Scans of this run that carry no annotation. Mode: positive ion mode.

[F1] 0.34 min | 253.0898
195.026(100); 116.962(66); 59.060(43); 134.973(5); 192.994(4); 236.158(3)

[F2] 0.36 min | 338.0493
177.043(100); 179.040(94); 71.038(21); 88.064(19); 285.046(11); 90.062(6); 232.043(5); 105.090(5); 230.044(4); 73.034(4)

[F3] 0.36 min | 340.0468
179.040(100); 177.043(33); 181.038(33); 71.039(11); 88.064(8); 73.035(8); 287.044(8); 234.041(6); 232.044(5); 285.044(5); 90.061(4); 340.046(3)

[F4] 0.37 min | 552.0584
338.049(100); 444.061(64); 336.056(42); 340.044(42); 179.041(41); 446.057(40); 499.060(40); 546.672(38); 285.046(38); 337.065(36); 177.039(34); 340.062(29); 445.059(26); 541.001(24); 177.112(22); 393.065(21); 177.047(20); 133.086(19); 393.048(19); 230.051(16); 309.192(15); 546.697(15); 283.049(14); 446.033(13); 232.038(13); 391.040(12); 89.060(12); 155.118(10)

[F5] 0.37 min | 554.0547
340.048(100); 393.056(68); 499.050(65); 285.044(61); 288.004(46); 338.053(43); 342.048(40); 444.068(30); 89.063(27); 342.068(27); 336.046(27); 339.048(23); 448.067(23); 447.544(23); 341.044(20); 177.042(19); 133.088(17); 227.974(16); 221.139(16); 391.045(14); 343.007(13); 181.035(10); 166.090(9); 448.046(8); 285.916(6); 134.094(4)

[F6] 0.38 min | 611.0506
611.045(100); 288.764(57); 355.072(38); 528.706(31); 394.777(27); 221.146(25); 112.895(25); 320.713(24); 286.772(23); 356.059(19); 177.114(18); 605.381(17); 602.326(17); 89.058(14); 304.738(12); 114.894(11); 396.774(10); 133.088(9); 244.790(8); 136.940(8); 133.098(8)

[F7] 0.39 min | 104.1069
104.103(100); 60.080(34); 58.064(26); 59.072(2); 59.077(1)

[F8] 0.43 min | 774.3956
774.401(100); 578.742(17); 308.853(12); 480.757(10); 676.723(7); 234.919(7); 316.918(6); 332.890(6); 284.805(5); 530.848(4); 528.848(4); 626.826(4); 594.883(4); 136.939(3); 300.936(3); 332.904(3); 382.783(3); 504.803(3); 210.871(2); 218.937(2); 406.829(2); 496.909(2); 602.786(2); 414.895(2); 496.887(1); 112.897(1); 578.896(1); 430.880(1)

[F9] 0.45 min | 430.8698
234.918(100); 136.941(100); 332.895(64); 430.872(10)

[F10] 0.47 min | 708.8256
610.850(100); 512.873(90); 332.894(76); 316.921(63); 234.917(60); 414.894(44); 136.939(22); 528.852(18); 218.941(17); 430.878(11); 602.803(3)

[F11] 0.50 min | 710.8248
612.811(100); 176.873(83); 710.831(76); 332.902(74); 650.784(56); 612.867(47); 528.854(45); 234.913(43); 552.828(40); 356.855(32); 552.802(30); 514.848(30); 512.895(30); 416.893(24); 334.892(24); 318.910(23); 136.938(23); 650.768(20); 612.852(19); 316.918(19); 316.926(19); 514.877(18); 416.864(16); 416.903(16); 318.932(14); 218.945(12); 425.133(11); 318.890(9)

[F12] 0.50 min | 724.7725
332.894(100); 528.840(58); 626.813(54); 566.804(45); 234.922(37); 370.855(36); 430.864(31); 176.876(29); 136.938(18); 178.874(8); 499.008(5); 468.837(5)

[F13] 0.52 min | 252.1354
252.137(100); 235.168(73); 150.027(15); 101.058(14); 235.186(13); 119.048(13); 235.110(9); 129.093(9); 149.024(7); 123.042(6); 119.074(6); 91.070(6); 179.102(5); 87.043(3)

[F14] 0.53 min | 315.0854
315.083(100); 232.993(54); 254.970(24); 194.961(7); 136.936(6); 59.059(5); 227.119(5); 98.977(4); 254.899(4); 211.085(3); 254.992(2); 94.929(2)

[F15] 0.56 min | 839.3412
453.167(100); 425.136(34); 839.342(13)

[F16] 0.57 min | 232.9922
232.993(100); 172.908(6); 136.940(5); 146.881(4); 98.975(3); 217.158(2); 112.892(1)

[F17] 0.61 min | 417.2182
417.218(100); 119.086(87); 120.089(61); 121.093(15); 135.080(5); 136.086(4)

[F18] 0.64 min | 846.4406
415.210(100); 432.237(42); 846.439(16); 119.086(12); 281.139(8); 135.081(4)

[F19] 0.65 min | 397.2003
119.086(100); 397.204(95); 150.029(8); 380.215(8); 256.974(8); 277.028(7); 199.114(6); 133.069(6); 135.085(6); 256.967(6); 149.022(6); 117.069(5); 151.073(4); 174.919(4); 263.152(3); 91.055(3)

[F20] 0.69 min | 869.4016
455.169(100); 454.171(61); 453.167(40)

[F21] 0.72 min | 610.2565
195.036(100); 196.041(23); 116.968(10)

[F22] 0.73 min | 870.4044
455.170(100); 456.172(79); 454.172(42); 453.168(20)

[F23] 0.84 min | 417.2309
119.086(100); 120.089(65); 121.093(17); 135.081(14); 136.084(8); 137.086(4); 282.144(4); 283.142(3); 107.086(3)

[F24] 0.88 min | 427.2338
427.236(100); 59.063(41); 410.328(8); 232.991(7); 133.089(2); 355.869(2); 89.065(2); 298.138(1); 337.868(1); 307.178(1)

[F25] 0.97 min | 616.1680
616.176(100); 557.159(16); 498.145(3); 599.442(2); 133.084(2); 459.288(1); 554.112(1); 89.059(1); 339.295(1); 599.481(1); 497.138(1); 485.137(1); 239.139(1); 221.136(1)

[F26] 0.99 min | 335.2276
59.063(100); 335.229(56)

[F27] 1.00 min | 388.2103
388.210(100); 353.270(86); 261.221(21); 371.276(19); 279.231(19); 163.076(17); 129.055(12); 371.214(12); 133.085(8); 371.305(7); 371.243(7); 243.210(6); 371.319(5); 121.100(5); 371.195(5); 259.192(4); 328.286(4); 101.057(4); 123.120(4); 95.086(3); 147.064(3); 335.253(3); 335.294(3); 315.131(3); 131.087(3); 187.147(3); 279.255(3); 173.133(3)

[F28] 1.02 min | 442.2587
100.113(100); 442.259(88); 263.127(17); 397.200(12); 83.087(8); 119.085(4)

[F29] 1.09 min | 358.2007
341.093(100); 256.965(48); 358.198(11); 152.062(8); 274.985(7); 196.922(7); 313.144(6); 297.988(6); 149.027(6); 299.167(5); 167.085(4); 229.040(4); 59.062(4); 247.058(4); 85.027(3)

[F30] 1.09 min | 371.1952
59.063(100); 371.198(32); 268.266(28); 195.038(9); 116.969(6); 311.245(6); 353.260(5); 58.890(4); 85.027(4); 329.020(3); 129.052(3)

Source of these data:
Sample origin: Mus musculus
Material: sciatic nerve
Treatment: high-fat diet (54% kcal lard)
Strain: BTBR
Genotype: ob/+ heterozygote
Method: QTOF positive mode
Time: 36 weeks of age
Title: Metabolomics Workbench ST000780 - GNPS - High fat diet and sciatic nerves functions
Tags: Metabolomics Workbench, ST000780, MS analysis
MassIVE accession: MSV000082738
